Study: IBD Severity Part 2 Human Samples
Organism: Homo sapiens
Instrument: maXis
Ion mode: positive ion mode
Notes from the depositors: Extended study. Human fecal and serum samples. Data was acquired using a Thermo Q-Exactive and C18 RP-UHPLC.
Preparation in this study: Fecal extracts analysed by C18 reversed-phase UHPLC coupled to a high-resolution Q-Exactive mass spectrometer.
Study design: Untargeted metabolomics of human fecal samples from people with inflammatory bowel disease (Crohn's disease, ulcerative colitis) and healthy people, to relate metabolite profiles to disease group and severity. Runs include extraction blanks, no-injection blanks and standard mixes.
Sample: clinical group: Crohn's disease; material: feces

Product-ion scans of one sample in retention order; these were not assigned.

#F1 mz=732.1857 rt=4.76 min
strong (>30%): 177.1122 133.0863 89.0607
medium (5-30%): 265.1651 243.1527 222.1493 221.1391 219.1193 199.1288 190.1198 188.1034 178.1143 175.0963 168.1089 166.0892 155.1002 146.0946 144.0755 124.0811 117.0904 102.0669 87.0426

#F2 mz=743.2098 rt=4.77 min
strong (>30%): 221.1402 199.1254 177.1115 168.1080 146.0948 133.0862 102.0674 89.0600
medium (5-30%): 371.2314 309.1872 265.1638 254.1415 243.1565 188.1031 175.0955 166.0939 155.0981 144.0769 131.0699 124.0817 117.0943 113.0585

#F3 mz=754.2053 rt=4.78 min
strong (>30%): 199.1260 177.1123 133.0870 89.0609
medium (5-30%): 265.1546 254.1424 243.1508 232.1304 221.1383 190.1186 188.1045 175.0935 168.1070 166.0927 155.1006 146.0933 144.0767 124.0811 117.0914 102.0674 87.0445 80.0548

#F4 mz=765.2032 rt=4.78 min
strong (>30%): 221.1366 177.1122 155.0999 133.0865 124.0804 89.0604
medium (5-30%): 309.1851 283.1814 235.7897 232.1260 212.1356 210.1144 199.1253 190.1215 188.1044 178.1164 168.1069 166.0896 146.0949 144.0772 131.0708 87.0447

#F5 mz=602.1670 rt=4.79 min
strong (>30%): 177.1132 133.0863 124.0804 102.0676 89.0605 80.0552
medium (5-30%): 569.3135 525.2860 481.2566 265.1641 221.1387 188.1034 168.1073 166.0911 155.1008 146.0938 144.0772 134.0884 131.0705 90.0636 87.0442 73.0287

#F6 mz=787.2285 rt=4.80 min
strong (>30%): 177.1139 146.0931 133.0871 89.0595
medium (5-30%): 309.1948 298.1681 279.8147 265.1629 243.1525 232.1315 221.1408 210.1156 207.7876 199.1256 188.1032 168.1054 166.0909 155.0993 144.0774 131.0726 124.0812 87.0437

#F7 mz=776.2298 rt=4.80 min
strong (>30%): 221.1372 177.1126 133.0865 89.0597
medium (5-30%): 353.2182 265.1623 210.1174 199.1257 190.1214 188.1020 175.0981 168.1083 166.0906 157.0836 155.0997 146.0944 131.0707 124.0809 117.0908 102.0678 87.0453 80.0546

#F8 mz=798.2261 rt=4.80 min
strong (>30%): 221.1370 177.1128 133.0859
medium (5-30%): 265.1697 243.1546 233.7887 232.1316 212.1327 210.1163 206.7877 199.1238 188.1040 168.1065 166.0893 155.0996 146.0944 144.0771 134.0894 124.0810 117.0935 89.0602 87.0446

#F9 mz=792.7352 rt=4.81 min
strong (>30%): 221.1395 188.1050 177.1125 133.0853 89.0608
medium (5-30%): 353.2191 324.1795 276.1560 265.1588 233.7936 232.1310 210.1157 199.1250 191.7737 186.1169 175.0966 166.0895 161.1191 155.0996 146.0947 144.0774 124.0816

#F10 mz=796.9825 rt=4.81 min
strong (>30%): 177.1117 155.0990 133.0863 89.0596
medium (5-30%): 309.1900 298.1673 265.1636 254.1431 221.1382 210.1164 199.1265 175.0978 168.1087 166.0890 157.0857 146.0944 131.0703 124.0812 117.0905 111.0692 102.0661 87.0442

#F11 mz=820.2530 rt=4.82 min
strong (>30%): 221.1386 177.1136 146.0936 133.0856 89.0595
medium (5-30%): 265.1635 243.1517 232.1306 219.1212 210.1152 199.1270 190.1236 188.1024 168.1073 166.0917 155.1006 144.0785 131.0705 124.0812 117.0904 102.0682 87.0438

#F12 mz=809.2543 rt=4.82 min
strong (>30%): 221.1388 177.1131 133.0862 89.0593
medium (5-30%): 309.1904 265.1652 254.1435 243.1523 222.1447 219.1186 199.1242 190.1186 188.1026 178.1174 175.0908 168.1081 155.0981 146.0924 144.0749 131.0685 124.0809 117.0903

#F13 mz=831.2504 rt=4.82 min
strong (>30%): 221.1385 177.1129 133.0860 89.0596
medium (5-30%): 265.1646 254.1424 243.1503 232.1303 212.1337 201.1132 199.1242 188.1030 178.1135 168.1058 157.0867 155.1000 146.0934 144.0745 124.0828 117.0914 87.0449 80.0544

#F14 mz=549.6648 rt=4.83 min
strong (>30%): 177.1126 133.0864 124.0804 102.0677 89.0597
medium (5-30%): 265.1631 232.1296 221.1392 210.1156 199.1255 188.1031 175.0925 168.1061 166.0897 155.0987 146.0940 144.0770 134.0890 131.0719 87.0444 80.0552 73.0285

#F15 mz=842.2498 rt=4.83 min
strong (>30%): 265.1651 243.1523 221.1379 177.1130 133.0863 124.0799 89.0602
medium (5-30%): 431.2734 397.2411 309.1944 266.1693 212.1347 199.1241 190.1193 168.1087 166.0926 155.1023 146.0942 134.0892 117.0904 113.0586 102.0676

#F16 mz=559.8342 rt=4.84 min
strong (>30%): 177.1122 133.0863 124.0809 102.0679 89.0601
medium (5-30%): 232.1304 221.1372 210.1168 188.1041 178.1165 168.1077 166.0901 155.0995 146.0945 144.0766 134.0896 131.0701 87.0443 80.0549 73.0288
weak (<5%): 175.0946 111.0733

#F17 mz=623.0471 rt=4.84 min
strong (>30%): 540.0065 477.9893
medium (5-30%): 559.0195 558.0153 541.0067 475.9917 457.9823 455.9888 415.9731 413.9770 393.9717 373.9675 351.9586 331.9546 89.0598

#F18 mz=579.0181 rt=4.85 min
strong (>30%): 177.1129 133.0861 124.0808 89.0602
medium (5-30%): 569.3143 232.1301 221.1389 210.1161 199.1266 190.1210 188.1037 168.1076 166.0908 155.0998 146.0942 144.0770 134.0897 131.0705 102.0677 87.0444 80.0548 73.0286

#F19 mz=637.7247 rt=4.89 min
strong (>30%): 177.1122 133.0862 124.0812 89.0599
medium (5-30%): 254.1420 235.7932 232.1306 221.1386 210.1162 199.1265 190.1223 188.1036 168.1080 166.0903 155.1003 146.0946 144.0777 131.0703 102.0680 87.0441 80.0547 73.0291

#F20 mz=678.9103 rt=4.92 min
strong (>30%): 177.1126 144.0772 133.0869 89.0596
medium (5-30%): 481.2635 375.2019 265.1458 254.1465 223.1413 221.1402 188.1044 168.1067 166.0893 155.0991 149.0856 146.0941 134.0911 124.0810 102.0670 87.0442 80.0543 73.0280

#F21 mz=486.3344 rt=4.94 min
strong (>30%): 468.3120 450.3019 273.2206
medium (5-30%): 484.3015 469.3112 451.2983 445.2295 432.2878 430.3281 364.8614 310.8905 255.2121 249.1178 177.1157 165.0913 161.1303 127.0771 99.9869

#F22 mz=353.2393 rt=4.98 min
strong (>30%): 340.0467 326.0300 313.0243 247.9330 58.9611
medium (5-30%): 348.8605 330.1044 269.9361 246.9211 245.9371 226.9090 216.9245 214.9209 152.9341 136.9210 132.9266 120.9784 112.9895 107.0862 105.0690 93.0703 84.9597

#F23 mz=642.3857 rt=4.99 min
strong (>30%): 602.0347 177.1155 146.0934 133.0858 102.0663
medium (5-30%): 395.8316 346.8369 262.9581 221.1360 182.0879 168.1051 144.0765 117.0926

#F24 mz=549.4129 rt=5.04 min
strong (>30%): 496.3647 441.4592 362.8941 158.9636 99.9913

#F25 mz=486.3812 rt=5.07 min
strong (>30%): 468.3588 450.3466 112.0873
medium (5-30%): 469.3642 452.3527 451.3529 432.3387 321.2567 95.0600
weak (<5%): 471.3066 470.3607 463.2334 433.3542 422.4123 394.3751 331.2330 299.1950 229.1610 198.0410 173.1347 162.9247 113.0882

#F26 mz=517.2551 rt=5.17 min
strong (>30%): 293.1505 263.1434 245.1176 237.1258 223.1131 199.1116 185.0963 95.0487
medium (5-30%): 379.1901 351.1974 309.1506 291.1409 265.1596 265.1206 249.1268 231.1039 201.0918 179.1066 177.0916 173.0968 159.0805 157.1013

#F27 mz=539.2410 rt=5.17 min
strong (>30%): 479.2036
medium (5-30%): 521.2069 498.2111 481.2118 480.2076 461.1949 445.2182 436.2174 435.2152 214.9230 213.1645 162.1142
weak (<5%): 497.2183 340.1485 273.1272 229.0960 102.0679

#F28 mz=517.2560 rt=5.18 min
strong (>30%): 351.1965 245.1176 237.1288 223.1111 199.1134 185.0959 173.0962 159.0804 95.0500
medium (5-30%): 379.1898 361.1798 297.1495 283.1314 279.1366 249.1256 225.1260 217.0864 171.1176 159.1182 157.1021 135.1174 119.0856

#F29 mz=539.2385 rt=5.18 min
strong (>30%): 479.2048
medium (5-30%): 522.2154 521.2112 497.2137 495.1707 481.2098 480.2108 469.1835 461.1928 435.2155 421.1627 303.0975 294.2440 114.0934
weak (<5%): 513.2025 452.1872 451.1787 436.2207 433.1728 392.1585 373.1341 99.9893

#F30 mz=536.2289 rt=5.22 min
strong (>30%): 534.3618 533.3596 515.3466 479.1968
medium (5-30%): 521.2142 517.3530 516.3504 498.3598 497.3367 490.2936 483.8240 437.0199 242.0358 162.0876

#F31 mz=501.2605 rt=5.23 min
strong (>30%): 405.2071 381.2047 363.1937 337.1815 277.1620 263.1415 119.0866 95.0493
medium (5-30%): 399.2176 275.1454 237.1284 227.1093 225.1262 211.1105 205.0880 201.1294 199.1122 197.0959 185.0971 159.0760 147.1168 107.0867

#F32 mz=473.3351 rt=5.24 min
strong (>30%): 395.2906 366.8514 284.9628

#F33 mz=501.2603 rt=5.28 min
strong (>30%): 485.3383 467.3252
medium (5-30%): 486.3430 279.1629 225.1253 95.0428

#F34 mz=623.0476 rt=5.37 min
strong (>30%): 558.0173 540.0062 477.9884
medium (5-30%): 541.0094 478.9883 475.9932 457.9778 455.9874 415.9723 413.9781 393.9707 351.9633 331.9522

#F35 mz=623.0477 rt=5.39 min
strong (>30%): 558.0173 540.0067 477.9895
medium (5-30%): 559.0186 541.0081 478.9920 475.9929 457.9858 455.9900 415.9749 413.9773 393.9726 351.9626 331.9554
weak (<5%): 289.9417

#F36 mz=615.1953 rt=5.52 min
strong (>30%): 556.1652 345.0075
medium (5-30%): 221.1269 184.0711

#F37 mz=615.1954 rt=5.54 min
strong (>30%): 556.1609 497.1922 483.3431 473.7663 451.9529 271.0345 117.9602

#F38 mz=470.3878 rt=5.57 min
strong (>30%): 452.3675 112.0877 95.0604
medium (5-30%): 453.3677 228.9508 220.9342

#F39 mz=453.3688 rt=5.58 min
strong (>30%): 325.2528 307.2429 281.2277
medium (5-30%): 343.2630 326.2587 308.2421 282.2279 271.2036 265.1958 253.1946 227.1784 225.1627 215.1444 213.1626 199.1477 197.1317 173.1347 171.1152 159.1186 147.1156 107.0854 105.0702

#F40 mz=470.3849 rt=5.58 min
strong (>30%): 453.3648 112.0868 95.0612
medium (5-30%): 452.3628 432.2446 431.2443 281.2264 227.1286 213.1607 193.1167 171.1193

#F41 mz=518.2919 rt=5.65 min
strong (>30%): 467.2678 450.2637 449.2577 431.2471 413.2379 395.2277
medium (5-30%): 469.2806 468.2711 451.2660 432.2492 414.2410 396.2430
weak (<5%): 495.2558 435.2681 433.2323 415.2373

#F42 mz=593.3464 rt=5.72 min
strong (>30%): 303.1706 180.1022
medium (5-30%): 468.2529 344.1677 343.1630 304.1723 181.1045 124.0756
weak (<5%): 469.2588 432.3498

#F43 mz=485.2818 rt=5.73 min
strong (>30%): 162.1123
medium (5-30%): 471.3037 427.3191 413.2981 224.9139 213.1603
weak (<5%): 393.2243 153.0552

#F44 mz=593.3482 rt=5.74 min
strong (>30%): 303.1715 180.1031
medium (5-30%): 468.2487 343.1661 304.1750 181.1046 124.0763
weak (<5%): 469.2556 345.1749 344.1766 305.1778 164.0715

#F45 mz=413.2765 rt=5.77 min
strong (>30%): 328.9218 109.0994

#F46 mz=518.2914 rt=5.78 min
strong (>30%): 466.2534 465.2535
medium (5-30%): 483.3890 467.2628 450.2793 449.2580 448.2531 447.2404 431.2450 429.2322 413.2386 145.1322
weak (<5%): 515.3408 471.2663 469.2402 468.2796 432.2549 430.2390 395.2214 355.0437 267.2219 264.8615

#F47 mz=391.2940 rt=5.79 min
strong (>30%): 355.2640 337.2520 327.2706 309.2578 215.1792 213.1639 201.1645 199.1484 161.1324 159.1176 157.1022 149.1341 147.1173 145.1005 135.1167 121.1014 119.0851 107.0856 105.0701 95.0868
medium (5-30%): 227.1792 93.0702

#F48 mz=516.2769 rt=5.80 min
strong (>30%): 466.2517 465.2500 447.2425 429.2285
medium (5-30%): 475.2432 467.2626 448.2427 446.2306 431.2428
weak (<5%): 514.2865 488.2706 468.2563 452.9932 449.2576 430.2397 372.2897 362.9402

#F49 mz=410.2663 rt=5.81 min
strong (>30%): 407.1923 359.2546 123.0444

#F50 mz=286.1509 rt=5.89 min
strong (>30%): 201.0561 171.0450 143.0491 135.0439 115.0542
medium (5-30%): 202.0588 173.0628 159.0450 157.1020 150.0907 136.0527 130.8940 119.0852 116.0580
weak (<5%): 251.1010 197.1170 151.0993 134.9432 117.0680 82.0650 79.0545

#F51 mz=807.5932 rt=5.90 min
strong (>30%): 416.2860 415.2823
medium (5-30%): 414.2712 413.2660
weak (<5%): 417.2889

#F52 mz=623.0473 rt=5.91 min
strong (>30%): 558.0150 540.0068 477.9896
medium (5-30%): 559.0215 541.0109 475.9951 457.9834 455.9864 415.9753 413.9781 393.9701 351.9617 331.9530 269.9348

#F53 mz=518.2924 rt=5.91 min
strong (>30%): 467.2681 449.2577 431.2473 413.2375
medium (5-30%): 495.2631 468.2708 465.2543 451.2606 450.2614 448.2457 447.2460 432.2515 414.2397 396.2248 395.2259
weak (<5%): 496.2623 477.2486 454.2643 433.2576 430.2355 429.2325 415.2361

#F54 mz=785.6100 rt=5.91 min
strong (>30%): 358.2826 357.2792
medium (5-30%): 391.2834 376.2911 375.2895 373.2761 355.2625 339.2676
weak (<5%): 392.2860 374.2762 359.2861 356.2678 340.2717 337.2534 321.2607 135.1171

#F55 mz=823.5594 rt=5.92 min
strong (>30%): 821.5240 447.2410
medium (5-30%): 806.5306 805.5279 803.5157 791.5229 752.5580 467.2692 466.2639 465.2563 449.2586 448.2510 437.2696 431.2466 429.2333 418.3391 417.3408 413.2322 399.3281 395.2223 358.2755 357.2761

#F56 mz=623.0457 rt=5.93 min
strong (>30%): 558.0162 540.0054 477.9902
medium (5-30%): 541.0092 475.9936 457.9807 455.9880 415.9738 413.9775 393.9726 351.9598 331.9535
weak (<5%): 333.9528 289.9388

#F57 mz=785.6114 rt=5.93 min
strong (>30%): 357.2786
medium (5-30%): 391.2828 375.2914 373.2745 358.2839 355.2632 339.2693
weak (<5%): 376.2964 374.2736 359.2824 356.2624 321.2556 309.2546 161.1322

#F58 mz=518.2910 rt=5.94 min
strong (>30%): 467.2668 449.2578 432.2505 431.2472 413.2359
medium (5-30%): 495.2608 477.2526 468.2717 465.2492 451.2668 450.2615 447.2379 429.2287 414.2392 395.2263
weak (<5%): 496.2636 469.2617 466.2576 433.2551 430.2315 415.2458 396.2249

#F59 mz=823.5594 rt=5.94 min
strong (>30%): 821.5258
medium (5-30%): 820.5174 805.5276 467.2595 465.2572 449.2584 447.2476 436.2538 435.2510 431.2549 417.3325 399.3225 391.2838 374.2744 358.2863 357.2775

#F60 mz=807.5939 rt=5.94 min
strong (>30%): 415.2824 414.2689 413.2666
medium (5-30%): 416.2850
weak (<5%): 431.2778 357.2823

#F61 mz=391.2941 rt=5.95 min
strong (>30%): 355.2639 309.2578 199.1487 149.1325 145.1014
medium (5-30%): 337.2521 310.2618 227.1801 215.1793 213.1640 201.1642 161.1335 159.1172 147.1171 135.1172 133.1013 121.1017 119.0861 109.1016 107.0860 105.0707 95.0856

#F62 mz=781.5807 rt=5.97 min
strong (>30%): 391.2849 373.2736 355.2638
medium (5-30%): 392.2883 374.2774 356.2656 337.2526 310.2625 309.2579
weak (<5%): 393.2945 375.2789 357.2695 338.2575

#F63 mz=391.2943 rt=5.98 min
strong (>30%): 355.2639 309.2578 199.1486 149.1332 145.1014
medium (5-30%): 337.2534 310.2618 227.1802 215.1800 213.1653 201.1636 161.1324 159.1171 147.1171 133.1012 131.0858 121.1015 119.0854 109.1019 107.0858 105.0699 95.0858
